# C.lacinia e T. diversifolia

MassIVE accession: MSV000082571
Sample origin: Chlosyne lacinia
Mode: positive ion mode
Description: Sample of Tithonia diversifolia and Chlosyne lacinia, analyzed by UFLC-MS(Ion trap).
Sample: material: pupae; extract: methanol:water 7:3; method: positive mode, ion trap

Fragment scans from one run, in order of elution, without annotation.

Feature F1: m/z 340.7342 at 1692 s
top (> 50 %):
247.314,265.308
mid (4–15 %):
196.242,200.179,242.123,256.180,276.211,322.360
low (≤ 4 %):
137.148,140.180,209.211,270.304,323.338

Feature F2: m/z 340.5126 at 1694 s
top (> 50 %):
265.304
high (15–50 %):
149.165,256.263,322.355
mid (4–15 %):
141.148,151.157,158.150,177.185,196.211,244.242,277.305,323.304
low (≤ 4 %):
137.148,172.118

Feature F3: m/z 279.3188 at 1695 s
top (> 50 %):
149.131,219.111
high (15–50 %):
201.094
mid (4–15 %):
205.107,238.180
low (≤ 4 %):
250.991,260.180

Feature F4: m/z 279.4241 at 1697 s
top (> 50 %):
149.147,219.151
high (15–50 %):
205.150
mid (4–15 %):
109.148,220.211,233.242,237.211,262.179
low (≤ 4 %):
194.023,223.242

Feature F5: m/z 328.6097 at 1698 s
top (> 50 %):
268.304,282.300
high (15–50 %):
286.962,311.273
mid (4–15 %):
217.146

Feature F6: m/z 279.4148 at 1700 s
top (> 50 %):
149.145,219.154
high (15–50 %):
201.119,205.112
mid (4–15 %):
215.149,220.211,223.092,233.055
low (≤ 4 %):
163.209,173.210

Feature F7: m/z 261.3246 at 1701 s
top (> 50 %):
215.177,243.204
high (15–50 %):
171.126
mid (4–15 %):
153.149,173.193,176.211,187.242,203.129,217.117
low (≤ 4 %):
163.211,179.086,199.117,201.210,219.182

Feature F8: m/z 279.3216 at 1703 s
top (> 50 %):
149.167,219.145
mid (4–15 %):
201.106,204.928,205.149,222.242,223.189
low (≤ 4 %):
191.180,220.117,233.077

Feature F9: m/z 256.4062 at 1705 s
top (> 50 %):
239.198
high (15–50 %):
200.242
mid (4–15 %):
142.180,212.242,214.242,227.023
low (≤ 4 %):
235.117

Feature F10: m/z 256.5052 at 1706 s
top (> 50 %):
239.186
high (15–50 %):
102.230
mid (4–15 %):
74.237,83.336,85.292,88.308,93.177,95.195,97.117,116.227,158.246,186.286
low (≤ 4 %):
125.205,130.336

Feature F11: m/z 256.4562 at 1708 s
top (> 50 %):
239.202
high (15–50 %):
200.192
low (≤ 4 %):
95.114,98.939,186.173,228.053

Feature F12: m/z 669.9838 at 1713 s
top (> 50 %):
669.614
high (15–50 %):
669.818
low (≤ 4 %):
669.137

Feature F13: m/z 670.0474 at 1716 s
top (> 50 %):
669.638
high (15–50 %):
669.829

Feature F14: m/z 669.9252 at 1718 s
top (> 50 %):
669.634
mid (4–15 %):
669.821

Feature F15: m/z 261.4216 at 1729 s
top (> 50 %):
215.220,243.192
high (15–50 %):
173.119
mid (4–15 %):
145.179,165.148,197.116,199.028,199.225,201.116,203.117,238.961
low (≤ 4 %):
185.051

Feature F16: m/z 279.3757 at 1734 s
top (> 50 %):
149.105,219.109
high (15–50 %):
201.167,205.135
mid (4–15 %):
145.085,223.211,237.211,261.211
low (≤ 4 %):
151.116,161.211,215.117,238.117

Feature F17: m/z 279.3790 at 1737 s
top (> 50 %):
219.147
high (15–50 %):
149.157,201.162,205.122
mid (4–15 %):
242.867,251.179
low (≤ 4 %):
261.241

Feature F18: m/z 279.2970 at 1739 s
top (> 50 %):
149.130,219.120
high (15–50 %):
205.153
mid (4–15 %):
201.114
low (≤ 4 %):
209.116,243.272,261.162

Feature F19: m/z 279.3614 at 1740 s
top (> 50 %):
219.122
high (15–50 %):
149.089,201.146
mid (4–15 %):
205.139
low (≤ 4 %):
164.179,182.992,199.148,203.805,223.148,261.249

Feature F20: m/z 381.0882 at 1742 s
top (> 50 %):
197.174,215.167,243.155,261.189
high (15–50 %):
169.096,179.190,181.151,199.101,201.140,225.185,247.235,275.179,279.130
mid (4–15 %):
265.180

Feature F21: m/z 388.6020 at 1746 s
top (> 50 %):
303.274
high (15–50 %):
347.054,371.324
mid (4–15 %):
108.146,138.185
low (≤ 4 %):
319.990

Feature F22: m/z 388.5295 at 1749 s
top (> 50 %):
303.363
high (15–50 %):
371.366
mid (4–15 %):
352.336

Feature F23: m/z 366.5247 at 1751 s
top (> 50 %):
245.273
high (15–50 %):
348.992
mid (4–15 %):
161.185,331.242

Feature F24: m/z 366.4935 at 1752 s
top (> 50 %):
263.270
high (15–50 %):
262.179,338.023
mid (4–15 %):
245.158,348.427
low (≤ 4 %):
243.300

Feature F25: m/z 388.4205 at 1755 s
top (> 50 %):
303.414
high (15–50 %):
108.180
mid (4–15 %):
371.257,371.455

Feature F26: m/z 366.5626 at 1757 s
top (> 50 %):
245.247
high (15–50 %):
243.242,298.054,338.117,348.430
mid (4–15 %):
229.242,261.211
low (≤ 4 %):
147.110

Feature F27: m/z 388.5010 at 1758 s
top (> 50 %):
303.259,371.380
mid (4–15 %):
300.241,304.302

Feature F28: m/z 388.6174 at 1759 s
top (> 50 %):
303.302,371.297
high (15–50 %):
213.026
mid (4–15 %):
319.992,320.836,365.805,370.430

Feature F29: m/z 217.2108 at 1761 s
top (> 50 %):
117.836,175.064,175.991
high (15–50 %):
193.085

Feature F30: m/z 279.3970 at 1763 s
top (> 50 %):
219.133
high (15–50 %):
149.091,205.099
mid (4–15 %):
201.095
low (≤ 4 %):
157.179,191.058,205.229,215.148
